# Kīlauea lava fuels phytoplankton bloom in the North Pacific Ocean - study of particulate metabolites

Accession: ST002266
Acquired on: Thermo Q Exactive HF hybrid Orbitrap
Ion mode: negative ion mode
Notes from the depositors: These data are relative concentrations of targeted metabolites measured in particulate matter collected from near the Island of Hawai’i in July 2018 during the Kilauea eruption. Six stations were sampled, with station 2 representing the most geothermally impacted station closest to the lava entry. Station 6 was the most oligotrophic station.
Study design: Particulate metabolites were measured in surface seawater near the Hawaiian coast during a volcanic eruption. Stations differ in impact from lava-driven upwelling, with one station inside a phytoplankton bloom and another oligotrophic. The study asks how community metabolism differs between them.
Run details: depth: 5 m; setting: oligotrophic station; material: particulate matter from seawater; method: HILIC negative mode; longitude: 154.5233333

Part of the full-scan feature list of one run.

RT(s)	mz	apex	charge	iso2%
854	166.952	5.1e4	-	-
855	310.898	5.6e4	-	-
856	313.397	9.3e4	-	-
856	194.905	5.4e4	-	-
856	134.894	5.3e4	-	-
857	223.046	2.2e5	-	-
857	76.997	8.8e4	-	-
858	133.017	8.4e4	-	-
859	138.019	1.0e5	-	-
860	171.138	8.8e4	-	-
860	199.170	7.4e4	-	-
861	130.983	1.2e5	-	-
861	101.023	9.7e4	-	-
861	84.008	7.6e4	-	-
862	143.107	1.7e5	-	-
862	210.908	3.2e5	-	-
863	214.081	3.3e5	-	-
878	205.159	3.1e5	-	-
881	195.629	3.1e5	-	-
883	194.229	2.8e5	-	-
886	96.922	3.4e5	-	-
888	213.073	3.4e5	-	-
888	283.265	2.9e5	-	-
889	326.848	2.8e5	-	-
889	157.123	3.5e5	-	-
889	96.924	2.9e5	-	-
890	214.080	2.8e5	-	-
890	61.017	2.6e5	-	-
891	60.967	2.9e5	-	-
891	264.899	2.3e5	-	-
892	220.890	2.4e5	-	-
893	61.036	2.1e5	-	-
895	337.835	3.1e5	-	-
895	96.910	2.5e5	-	-
895	437.800	2.4e5	-	-
895	234.907	1.7e5	-	-
896	254.894	3.4e5	-	-
896	276.866	2.3e5	-	-
896	219.893	1.9e5	-	-
897	450.779	2.7e5	-	-
897	141.001	1.8e5	-	-
898	115.075	2.5e5	-	-
898	61.027	2.4e5	-	-
898	333.838	2.0e5	-	-
898	278.881	1.9e5	-	-
899	326.350	2.6e5	-	-
899	170.883	2.5e5	-	-
899	96.994	1.8e5	-	-
900	96.924	1.8e5	-	-
901	73.028	1.7e5	-	-
901	75.008	1.7e5	-	-
902	180.912	2.6e5	-	-
902	234.870	1.9e5	-	-
903	60.957	2.3e5	-	-
903	227.747	1.8e5	-	-
905	274.888	2.7e5	-	-
905	237.125	1.7e5	-	-
905	446.787	1.6e5	-	-
906	127.896	1.9e5	-	-
906	227.882	1.8e5	-	-
906	140.932	1.4e5	-	-
907	249.970	1.7e5	-	-
907	184.007	1.7e5	-	-
907	191.019	9.4e4	-	-
908	139.936	1.7e5	-	-
908	154.913	1.5e5	-	-
908	222.925	1.4e5	-	-
908	103.998	2.9e5	-	-
908	435.302	1.1e5	-	-
909	60.947	2.1e5	-	-
909	386.817	1.6e5	-	-
909	555.738	1.4e5	-	-
909	138.943	1.4e5	-	-
910	213.074	2.3e5	-	-
910	95.979	1.7e5	-	-
910	442.790	1.1e5	-	-
911	214.080	2.3e5	-	-
911	385.818	2.0e5	-	-
911	228.070	1.3e5	-	-
912	176.933	2.0e5	-	-
912	60.967	1.3e5	-	-
912	120.944	1.2e5	-	-
912	61.037	9.0e4	-	-
912	334.837	7.2e4	-	-
913	116.933	2.1e5	-	-
913	61.017	2.0e5	-	-
913	212.896	1.3e5	-	-
913	284.872	9.2e4	-	-
914	556.737	9.1e4	-	-
915	117.018	8.5e4	-	-
915	87.008	8.2e4	-	-
916	107.035	2.6e5	-	-
916	227.746	1.5e5	-	-
916	218.944	1.1e5	-	-
917	92.024	1.0e5	-	-
918	287.850	1.0e5	-	-
919	252.915	1.3e5	-	-
919	165.019	1.1e5	-	-
919	89.023	8.4e4	-	-
919	132.867	1.6e5	-	-
919	134.864	8.6e4	-	-
919	560.876	8.5e4	-	-
920	94.963	1.2e5	-	-
920	165.935	8.1e4	-	-
921	270.066	9.0e4	-	-
921	61.009	8.8e4	-	-
921	212.834	4.9e4	-	-
923	196.928	2.5e5	-	-
923	60.975	9.1e4	-	-
923	122.951	5.5e4	-	-
924	115.003	5.3e4	-	-
925	98.966	3.0e5	-	-
925	253.922	1.0e5	-	-
925	376.814	7.9e4	-	-
927	96.714	8.6e4	-	-
928	288.848	8.9e4	-	-
928	129.091	7.1e4	-	-
930	88.987	1.6e5	-	-
930	132.056	1.5e5	-	-
930	121.051	1.2e5	-	-
930	91.029	1.1e5	-	-
930	118.040	7.5e4	-	-
930	105.935	7.4e4	-	-
930	350.868	7.9e4	-	-
931	94.956	2.4e5	-	-
931	61.009	1.0e5	-	-
931	227.882	7.7e4	-	-
931	87.008	6.1e4	-	-
932	120.954	1.1e5	-	-
933	140.965	9.4e4	-	-
933	214.832	8.9e4	-	-
933	103.039	8.7e4	-	-
934	128.967	1.1e5	-	-
935	154.913	7.4e4	-	-
938	61.027	1.8e5	-	-
938	257.877	7.4e4	-	-
938	157.012	6.1e4	-	-
938	199.170	5.6e4	-	-
939	96.976	1.3e5	-	-
939	228.070	1.1e5	-	-
939	151.950	8.0e4	-	-
940	60.975	9.7e4	-	-
940	110.925	7.1e4	-	-
941	214.082	1.6e5	-	-
941	277.866	6.2e4	-	-
942	61.005	9.2e4	-	-
943	83.024	3.3e5	-	-
943	107.035	3.3e5	-	-
943	109.040	2.8e5	-	-
943	252.921	2.4e5	-	-
943	268.899	1.6e5	-	-
943	138.943	5.3e4	-	-
945	117.928	2.4e5	-	-
945	212.834	7.5e4	-	-
945	284.268	7.3e4	-	-
945	258.874	6.5e4	-	-
946	214.080	2.6e5	-	-
947	140.965	7.4e4	-	-
948	118.040	8.4e4	-	-
948	60.973	7.7e4	-	-
948	129.055	7.0e4	-	-
948	161.979	6.7e4	-	-
948	211.282	6.3e4	-	-
948	121.051	6.2e4	-	-
949	150.950	1.7e5	-	-
949	159.893	9.4e4	-	-
949	89.023	6.5e4	-	-
950	60.870	3.2e5	-	-
951	239.871	1.9e5	-	-
951	242.873	1.6e5	-	-
951	160.892	1.2e5	-	-
951	61.009	8.5e4	-	-
951	133.017	7.3e4	-	-
952	214.081	2.7e5	-	-
952	101.060	1.7e5	-	-
952	136.891	1.3e5	-	-
953	237.871	2.6e5	-	-
953	236.870	1.5e5	-	-
954	212.872	7.2e4	-	-
955	234.872	2.4e5	-	-
955	238.870	2.6e5	-	-
955	207.953	6.6e4	-	-
955	96.941	4.7e4	-	-
956	162.893	1.3e5	-	-
956	283.630	7.7e4	-	-
957	156.894	8.3e4	-	-
957	134.035	7.5e4	-	-
958	222.925	9.2e4	-	-
958	232.875	5.7e4	-	-
959	61.027	1.6e5	-	-
959	164.938	7.4e4	-	-
959	171.138	6.8e4	-	-
960	228.070	9.4e4	-	-
961	132.056	2.1e5	-	-
961	121.051	1.2e5	-	-
961	82.029	1.0e5	-	-
961	145.051	1.0e5	-	-
961	68.013	9.5e4	-	-
961	136.051	7.7e4	-	-
961	110.925	4.4e4	-	-
